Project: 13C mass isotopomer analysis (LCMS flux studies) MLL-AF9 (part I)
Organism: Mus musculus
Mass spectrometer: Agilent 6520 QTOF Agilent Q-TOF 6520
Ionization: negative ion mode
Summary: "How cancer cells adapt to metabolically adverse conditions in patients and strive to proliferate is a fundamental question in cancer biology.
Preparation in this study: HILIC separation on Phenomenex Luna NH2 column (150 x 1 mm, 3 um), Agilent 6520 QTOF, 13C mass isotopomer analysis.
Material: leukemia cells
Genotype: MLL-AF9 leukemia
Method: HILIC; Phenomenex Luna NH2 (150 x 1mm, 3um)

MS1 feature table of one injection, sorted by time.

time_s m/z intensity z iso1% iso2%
937 319.043 2.3e3 - - -
937 197.956 1.8e3 - - -
937 78.959 1.6e3 - - -
937 366.928 1.3e3 - - -
937 489.041 1.2e3 - - -
939 272.091 2.5e3 - - -
939 283.264 1.9e3 1 23 -
940 336.999 2.5e3 - - -
940 168.989 1.5e3 - - -
940 782.373 1.2e3 - - -
941 198.998 3.2e3 - - -
941 675.316 2.9e3 2 87 -
941 261.037 2.5e3 - - -
941 308.075 2.5e3 - - -
941 318.978 1.6e3 - - -
941 271.099 1.3e3 - - -
942 519.101 4.4e3 - - -
942 316.978 4.0e3 - - -
942 271.156 2.5e3 - - -
942 274.052 2.4e3 - - -
942 399.051 1.4e3 - - -
942 288.066 1.3e3 - - -
943 442.133 5.0e3 - - -
943 275.089 2.1e3 - - -
943 270.939 1.6e3 - - -
943 330.076 1.4e3 - - -
943 248.041 1.4e3 - - -
943 582.073 1.2e3 - - -
944 400.024 2.1e3 - - -
944 444.132 2.1e3 - - -
944 956.975 1.7e3 - - -
944 489.277 1.7e3 - - -
944 380.906 1.6e3 - - -
944 388.133 1.6e3 - - -
945 373.100 4.1e3 - - -
945 719.349 2.9e3 3 121 -
945 379.997 1.4e3 - - -
945 389.120 1.3e3 - - -
946 313.906 1.6e3 - - -
947 1079.527 2.1e3 2 149 -
947 465.161 1.5e3 - - -
948 165.019 2.9e3 - - -
949 121.029 4.5e3 - - -
949 280.023 2.7e3 - - -
949 141.015 1.6e3 - - -
949 286.911 1.4e3 - - -
949 427.005 1.2e3 - - -
950 380.986 3.3e3 - - -
950 382.991 3.2e3 - - -
950 136.893 1.5e3 - - -
951 211.000 4.7e3 - - -
951 647.063 3.0e3 1 31 -
951 478.984 1.9e3 - - -
951 205.035 1.6e3 - - -
951 609.772 1.5e3 2 87 -
951 653.141 1.3e3 - - -
952 134.046 3.2e3 - - -
952 502.009 2.8e3 1 33 -
952 455.954 2.8e3 1 22 68
952 150.979 1.6e3 - - -
952 692.072 1.3e3 - - -
952 192.982 1.3e3 - - -
953 419.982 2.3e3 - - -
953 715.100 2.1e3 1 38 -
954 112.936 2.7e3 - - -
954 450.028 2.0e3 - - -
954 263.004 1.5e3 - - -
954 421.981 1.3e3 - - -
955 509.121 2.5e3 2 46 -
957 236.022 3.2e3 - - -
957 304.061 1.9e3 - - -
958 465.153 1.6e3 - - -
958 266.033 1.6e3 - - -
959 248.044 1.5e3 - - -
959 517.268 1.4e3 - - -
959 948.407 1.4e3 1 59 26
960 249.033 5.0e3 - - -
960 261.061 2.4e3 - - -
960 529.287 2.0e3 - - -
960 304.065 1.6e3 - - -
960 668.787 1.4e3 2 96 -
960 527.275 1.3e3 - - -
961 601.319 4.7e3 1 33 -
961 672.221 1.6e3 - - -
961 390.127 1.5e3 - - -
961 235.179 1.3e3 - - -
961 258.835 1.2e3 - - -
962 345.088 3.4e3 - - -
962 314.904 3.0e3 - - -
962 329.091 2.3e3 - - -
963 587.305 2.5e3 1 40 27
963 573.289 1.8e3 1 39 26
963 288.067 1.7e3 - - -
963 330.080 1.6e3 - - -
963 389.121 1.6e3 - - -
963 444.233 1.6e3 - - -
963 434.891 1.3e3 - - -
964 470.254 3.5e3 - - -
964 274.051 2.9e3 - - -
964 423.091 1.7e3 - - -
